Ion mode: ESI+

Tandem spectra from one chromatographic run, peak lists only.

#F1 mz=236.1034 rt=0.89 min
236.100[100]  120.078[20]  218.089[16]  150.066[14]  88.044[9]  149.058[9]  137.108[9]  162.063[7]  177.083[7]  199.859[6]  145.025[6]  146.021[6]  147.058[6]  200.073[5]  167.094[5]  128.948[4]  201.086[3]

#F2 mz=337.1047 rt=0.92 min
337.107[100]  282.070[20]  287.136[15]  112.042[15]  273.024[14]  335.195[13]  126.068[13]  334.073[13]  335.236[11]  279.014[11]  279.077[11]  319.143[11]  159.065[10]  229.046[10]  328.139[10]  242.044[10]  300.113[9]  330.958[9]  195.116[9]  221.066[9]  166.059[9]  319.259[9]  178.091[8]  248.136[8]  246.050[8]  260.172[7]  321.220[7]  205.943[7]

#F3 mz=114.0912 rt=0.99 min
114.091[100]  90.947[13]

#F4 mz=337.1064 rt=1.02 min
337.104[100]  266.986[13]  183.044[7]  321.159[7]  219.097[7]  143.071[6]  335.147[6]  185.131[5]  190.089[5]  264.070[5]  335.260[5]  124.036[5]  205.052[5]  221.132[5]  335.209[5]  321.103[4]  318.143[4]  219.038[4]  249.122[4]  295.075[4]  153.040[3]  245.021[3]  216.080[3]

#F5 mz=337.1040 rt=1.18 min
337.105[100]  111.054[11]  197.090[10]  169.061[9]  186.105[8]  231.073[7]  265.892[7]  191.074[7]  93.074[6]  249.019[6]  319.179[6]  303.048[6]  335.148[6]  209.072[6]  320.113[5]  335.202[5]  290.059[5]  309.189[5]  247.109[5]

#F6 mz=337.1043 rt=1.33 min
337.105[100]  335.155[7]  223.025[6]  215.141[6]  283.009[6]  237.086[5]  170.100[4]  185.043[4]  159.025[4]  210.890[4]  246.103[4]  256.068[4]  293.131[4]  186.106[4]  281.187[4]  247.133[3]  273.112[3]  182.052[3]  192.031[3]  291.208[3]  131.067[3]  309.856[3]  335.192[3]  227.184[2]

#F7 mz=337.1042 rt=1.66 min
337.107[100]  209.081[9]  249.120[6]  301.182[6]  284.065[5]  248.090[5]  198.040[5]  287.131[5]  294.132[5]  319.129[5]  180.058[5]  289.189[5]  299.121[5]  198.072[5]  261.030[5]  272.156[5]  317.089[5]  308.093[4]  317.054[4]  331.217[4]  335.156[4]  172.103[4]  177.009[4]  197.076[4]  311.992[4]  247.141[4]  219.005[3]  275.009[3]

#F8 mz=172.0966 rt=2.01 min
172.095[100]  126.089[90]  167.019[13]  125.096[12]  139.017[12]  150.015[11]  130.988[10]  109.006[9]  111.082[9]  121.009[9]  155.973[9]  167.945[8]  155.068[8]  97.064[7]  149.942[5]

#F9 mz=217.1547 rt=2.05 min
217.156[100]  114.949[15]  201.044[12]  212.009[11]  158.009[10]  197.015[10]  177.013[10]  133.968[9]  150.044[9]  132.952[8]  192.976[8]  201.105[8]  192.949[7]  205.031[7]

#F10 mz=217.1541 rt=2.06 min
217.156[100]  176.023[11]  171.162[10]  174.955[9]  206.060[9]  118.084[7]  126.966[7]  203.035[7]  214.071[7]  121.009[6]  194.008[5]  215.087[5]  189.158[5]  100.987[5]  199.140[3]

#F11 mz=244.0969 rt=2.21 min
244.096[100]  96.044[14]  149.059[11]  132.106[10]  175.031[9]  84.045[9]  228.054[9]  184.073[8]  131.048[8]  198.085[8]  86.104[8]  91.052[8]  104.051[8]  84.972[7]  112.089[7]  146.060[7]  170.083[7]  132.936[6]  199.180[6]  200.947[6]  205.007[6]  241.025[6]  124.075[5]  100.113[5]  155.076[5]  162.010[5]  200.997[5]

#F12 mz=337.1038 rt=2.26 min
337.108[100]  208.098[21]  115.052[20]  182.078[16]  192.100[15]  246.121[14]  317.144[14]  335.160[14]  160.119[14]  210.062[14]  135.063[13]  219.064[13]  280.086[13]  154.124[13]  202.130[12]  263.172[12]  320.160[12]  284.058[12]  119.051[11]  158.119[11]  272.077[11]  227.091[11]  205.029[10]  215.112[10]  180.069[9]  220.045[9]  254.135[9]  257.033[9]

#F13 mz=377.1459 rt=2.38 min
377.149[100]  243.087[86]  172.088[63]  198.062[24]  374.661[22]  160.080[19]  282.118[18]  319.119[16]  219.104[16]  190.108[14]  258.153[13]  205.039[13]  209.057[13]  224.075[13]  216.073[12]  233.156[12]  115.059[12]  228.101[12]  358.084[12]  219.076[11]  292.067[11]  369.653[11]  375.179[11]  133.084[11]  161.051[11]  133.098[10]  177.061[10]  209.117[10]

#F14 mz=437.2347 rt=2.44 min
437.236[100]  435.212[15]  187.088[13]  242.123[11]  84.049[9]  84.079[9]  134.062[9]  297.110[9]  252.097[9]  435.159[9]  164.063[8]  295.139[8]  113.080[8]  185.074[8]  226.058[8]  161.108[8]  275.142[8]  255.124[7]  391.164[7]  270.097[7]  323.054[7]  376.202[7]  117.059[7]  133.062[7]  136.078[7]  348.170[7]  200.081[6]  218.035[6]

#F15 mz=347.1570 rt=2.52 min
347.160[100]  345.155[17]  204.065[13]  218.122[12]  331.189[9]  191.079[9]  79.058[8]  269.116[8]  135.055[8]  219.133[8]  335.097[7]  135.045[7]  189.097[7]  345.216[7]  201.093[7]  201.142[7]  99.075[7]  218.063[7]  82.055[6]  110.074[6]  177.092[6]  229.072[6]  229.090[6]  319.185[6]  138.057[6]  195.079[6]  272.094[6]  96.073[6]

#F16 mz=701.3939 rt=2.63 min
701.394[100]  698.369[3]  698.446[3]  182.087[2]  681.427[2]  89.061[2]  698.242[2]  256.043[2]  347.163[2]  377.177[1]  259.064[1]  175.106[1]  349.187[1]  681.318[1]  123.082[1]  86.098[1]  120.082[1]  168.095[1]  190.087[1]  228.054[1]  699.230[1]  108.089[1]  348.171[1]  387.086[1]  680.419[1]  213.160[1]  696.104[1]  373.132[1]

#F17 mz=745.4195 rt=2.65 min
745.419[100]  742.379[14]  741.391[8]  120.081[4]  280.083[4]  125.038[3]  93.068[3]  401.156[3]  248.072[3]  184.098[3]  205.047[3]  243.115[3]  214.111[3]  199.068[2]  231.086[2]  413.215[2]  181.060[2]  228.102[2]  397.038[2]  478.180[2]  211.081[2]  441.159[2]  115.051[2]  344.114[2]  667.759[2]  124.986[2]  130.048[2]  355.166[2]

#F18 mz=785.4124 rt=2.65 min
785.410[100]  177.107[8]  447.182[7]  365.213[6]  460.162[6]  465.149[5]  84.043[5]  131.072[5]  349.187[5]  696.721[5]  428.147[5]  173.094[5]  212.105[5]  360.137[5]  392.271[5]  548.165[5]  764.436[5]  247.041[5]  348.124[5]  492.165[5]  537.210[5]  782.286[5]  185.043[4]  283.105[4]  411.165[4]  619.263[4]  306.080[4]  310.070[4]

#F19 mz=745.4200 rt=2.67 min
745.417[100]  137.058[17]  138.091[11]  354.097[10]  267.028[9]  327.066[9]  189.100[8]  255.078[8]  134.055[8]  418.170[8]  503.161[8]  550.848[8]  288.035[7]  357.199[7]  644.283[7]  84.077[7]  134.084[7]  385.125[7]  512.265[7]  537.182[7]  555.790[7]  241.131[7]  415.157[7]  724.247[7]  168.096[7]  204.072[7]  400.174[7]  742.319[7]

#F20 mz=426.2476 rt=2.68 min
133.083[100]  166.087[95]  144.078[75]  111.044[66]  186.079[59]  120.083[57]  89.061[55]  194.094[49]  122.068[47]  224.125[45]  424.185[43]  126.125[38]  324.212[37]  177.112[37]  393.214[36]  415.043[36]  243.116[33]  276.157[33]  277.137[33]  287.069[32]  145.055[31]  115.048[30]  380.176[30]  141.069[29]  180.096[29]  236.040[29]  139.053[28]  247.177[28]

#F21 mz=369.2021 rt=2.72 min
226.107[100]  208.097[53]  244.120[16]  166.087[16]  227.098[13]  138.054[10]  181.053[8]  210.114[8]  367.211[5]  153.056[5]  209.101[5]  334.163[5]  152.073[4]  209.079[4]  245.106[4]  83.085[3]  139.036[3]  228.103[3]  351.191[3]  136.077[3]  138.093[3]  246.082[3]  184.130[3]  321.181[2]  167.086[2]  347.110[2]  124.074[2]  369.200[2]

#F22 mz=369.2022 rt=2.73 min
226.107[100]  208.096[60]  181.050[36]  244.118[34]  227.092[32]  166.085[22]  245.104[19]  209.082[13]  180.069[10]  126.090[10]  153.054[8]  199.057[8]  138.053[7]  369.205[7]  184.136[6]  228.094[5]  367.223[4]  210.112[4]  171.070[4]  218.114[4]  180.101[3]  228.117[3]  236.041[3]  125.057[3]  136.077[3]  353.178[3]  148.105[3]  139.039[2]

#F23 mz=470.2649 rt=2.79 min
470.263[100]  345.181[33]  346.190[32]  344.187[15]  166.090[14]  110.061[13]  211.118[13]  257.126[12]  148.074[12]  285.156[11]  213.142[10]  197.107[9]  126.091[9]  271.147[9]  273.110[8]  272.148[8]  223.116[8]  227.111[8]  83.087[7]  227.167[7]  121.090[7]  132.107[7]  124.075[7]  185.100[7]  193.100[7]  199.087[6]  286.174[6]  304.117[6]

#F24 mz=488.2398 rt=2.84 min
345.146[100]  126.090[15]  470.229[15]  327.131[9]  226.112[9]  346.142[8]  213.122[7]  227.115[7]  328.133[7]  226.090[6]  333.146[6]  212.092[6]  241.132[6]  317.153[5]  183.101[5]  300.073[5]  410.186[5]  162.060[4]  220.119[4]  240.103[4]  309.116[4]  83.090[4]  167.080[4]  299.136[4]  383.075[4]  485.179[4]  270.096[4]  329.182[4]

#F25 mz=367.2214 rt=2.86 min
166.086[100]  148.076[73]  291.173[50]  273.161[32]  231.152[22]  194.081[19]  292.178[18]  274.164[16]  138.087[15]  301.157[14]  184.132[12]  319.166[11]  167.087[10]  136.075[10]  302.158[9]  259.141[9]  176.063[8]  123.082[8]  260.153[8]  149.079[7]  137.082[7]  135.066[7]  152.073[7]  106.063[7]  126.095[7]  176.106[6]  320.162[6]  196.098[6]

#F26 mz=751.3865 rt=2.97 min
387.189[100]  388.188[18]  341.148[12]  341.185[3]  148.074[3]  285.098[3]  320.166[2]  495.357[2]  262.115[2]  306.845[2]

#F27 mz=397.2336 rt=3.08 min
226.107[100]  208.096[36]  227.109[14]  166.086[11]  167.088[4]  395.235[3]  180.103[3]  139.078[3]  138.055[2]

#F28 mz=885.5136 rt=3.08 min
885.512[100]  760.422[43]  635.344[35]  343.163[26]  761.434[25]  883.496[15]  344.168[14]  283.144[14]  510.260[13]  150.089[10]  225.138[9]  509.253[9]  325.159[9]  634.335[8]  152.069[7]  511.261[7]  304.184[6]  316.177[6]  759.403[6]  450.236[6]  762.437[6]  299.171[5]  636.343[5]  315.178[5]  561.305[5]  319.199[4]  502.296[4]  642.411[4]

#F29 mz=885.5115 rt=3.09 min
885.513[100]  760.426[32]  343.165[19]  635.343[17]  761.436[11]  510.259[11]  883.497[9]  636.348[8]  283.142[4]  376.203[4]  509.252[3]  436.223[3]  511.267[3]  377.208[3]  225.136[3]  762.435[3]  316.176[3]  270.139[3]  378.215[2]  166.086[2]  318.194[2]  344.169[2]  508.243[2]  299.176[2]  468.252[2]  152.065[2]  390.218[2]  345.173[2]

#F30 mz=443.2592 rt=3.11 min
126.091[100]  343.165[40]  225.136[36]  443.260[27]  211.107[26]  164.070[24]  301.150[19]  344.177[19]  343.190[18]  83.086[17]  354.263[17]  166.085[16]  176.107[15]  282.155[15]  221.169[14]  323.110[14]  384.012[14]  441.209[14]  167.102[14]  207.086[14]  237.151[14]  380.714[14]  155.109[13]  411.776[13]  95.090[13]  143.088[13]  169.090[13]  311.245[13]

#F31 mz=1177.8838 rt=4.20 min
357.279[100]  785.595[32]  358.283[23]  786.593[17]  339.269[8]  787.594[7]  375.295[7]  175.150[6]  195.133[6]  215.180[5]  275.201[5]  149.135[5]  767.585[4]  243.211[3]  221.150[3]  340.274[3]  321.264[3]  359.288[3]  135.115[2]  247.168[2]  376.283[2]  964.013[2]  229.197[2]  167.105[2]  187.149[2]

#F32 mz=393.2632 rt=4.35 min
264.171[100]  393.262[72]  296.158[48]  279.163[18]  153.038[16]  265.165[15]  207.101[13]  140.043[12]  297.159[11]  210.120[10]  263.165[10]  169.062[10]  333.146[10]  305.170[9]  281.175[9]  311.233[9]  367.341[9]  108.052[8]  109.028[8]  199.162[8]  371.187[8]  151.129[7]  165.124[7]  351.233[7]  386.746[7]  87.043[7]  97.024[7]  98.037[7]

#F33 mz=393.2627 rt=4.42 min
265.141[100]  153.052[26]  209.083[20]  235.070[20]  265.187[20]  391.244[16]  241.113[16]  333.244[16]  97.027[14]  172.037[14]  196.104[13]  356.235[11]  99.077[11]  266.150[11]  141.089[10]  275.198[9]  376.253[9]  167.069[9]  233.115[8]  250.175[7]  80.946[6]

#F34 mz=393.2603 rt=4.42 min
265.141[100]  266.146[20]  393.258[20]  391.248[9]  375.257[9]  172.034[8]  253.141[8]  153.049[7]  256.132[6]  195.103[6]  224.133[6]  254.147[5]  374.754[5]  205.124[5]  342.269[5]  289.150[4]  305.162[4]  289.020[4]  374.162[4]  322.686[4]  193.117[3]  225.143[3]  373.277[3]  140.041[3]  315.154[3]  389.145[3]  123.047[3]  165.033[3]

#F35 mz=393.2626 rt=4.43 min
265.143[100]  393.263[23]  140.043[15]  375.248[15]  253.144[13]  179.105[8]  266.140[8]  140.024[8]  365.934[7]  172.051[6]  207.153[6]  379.304[6]  270.065[6]  285.269[6]  336.189[6]  256.111[6]  391.248[6]  153.035[5]  224.138[5]  281.232[5]  187.149[5]  210.952[5]  316.262[5]  167.065[4]  357.282[4]  181.082[4]  282.140[4]  389.993[4]

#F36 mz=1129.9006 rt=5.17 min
359.295[100]  360.297[25]  341.284[11]  149.131[9]  323.274[8]  135.115[8]  249.184[8]  263.200[7]  195.137[7]  177.164[7]  163.150[6]  735.591[6]  209.154[5]  342.286[5]  121.101[5]  753.598[4]  181.123[4]  736.599[4]  205.158[3]  223.168[3]  754.601[3]  277.213[3]  245.224[3]  235.170[3]  95.084[2]  361.299[2]  109.101[2]  231.216[2]

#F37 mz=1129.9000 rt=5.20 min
359.295[100]  360.299[22]  341.285[11]  149.132[8]  163.149[7]  249.184[6]  753.601[6]  135.118[6]  323.271[6]  195.137[5]  263.201[5]  235.169[4]  735.593[4]  181.122[4]  217.193[3]  191.179[3]  342.288[3]  121.101[3]  203.180[3]  754.602[3]  223.171[3]  245.230[3]  151.147[3]  277.217[3]  151.111[3]  177.163[2]  324.274[2]  736.593[2]

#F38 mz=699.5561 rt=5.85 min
361.272[100]  358.266[23]  362.274[21]  358.769[12]  198.128[9]  359.264[5]  98.975[3]  216.147[3]  189.131[3]  527.908[3]  200.118[2]  359.765[2]  527.409[2]  334.217[2]  377.239[2]

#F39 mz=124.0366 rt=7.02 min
124.037[100]  97.006[23]  83.057[20]  120.952[13]

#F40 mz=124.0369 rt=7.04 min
124.034[100]  89.002[28]  107.060[26]  97.008[22]

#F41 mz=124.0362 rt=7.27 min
124.036[100]  88.005[41]

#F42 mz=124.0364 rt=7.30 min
124.038[100]  97.002[22]

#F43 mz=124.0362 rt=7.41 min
106.017[100]  124.040[72]  107.059[25]

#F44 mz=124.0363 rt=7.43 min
116.975[100]  124.040[77]

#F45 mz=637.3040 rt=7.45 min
637.302[100]  619.292[53]  620.289[20]  559.266[19]  406.206[10]  476.213[10]  504.258[10]  560.270[10]  407.224[8]  422.240[8]  443.234[8]  587.258[7]  391.188[6]  422.313[6]  475.225[6]  431.163[6]  445.195[6]  521.255[6]  418.205[5]  489.237[5]  491.249[5]  421.254[5]  447.164[5]  285.086[5]  408.223[5]  591.298[5]  633.483[5]  459.211[5]

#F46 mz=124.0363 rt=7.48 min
124.036[100]  78.016[42]  84.057[31]  115.967[30]  85.039[28]

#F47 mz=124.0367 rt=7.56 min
124.038[100]  88.002[18]  98.004[15]

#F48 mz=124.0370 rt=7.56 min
124.086[100]  124.037[54]  123.084[14]

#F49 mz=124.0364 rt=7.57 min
83.059[100]  124.035[85]

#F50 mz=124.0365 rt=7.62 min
124.036[100]  83.062[18]

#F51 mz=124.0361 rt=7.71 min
124.037[100]  78.036[15]
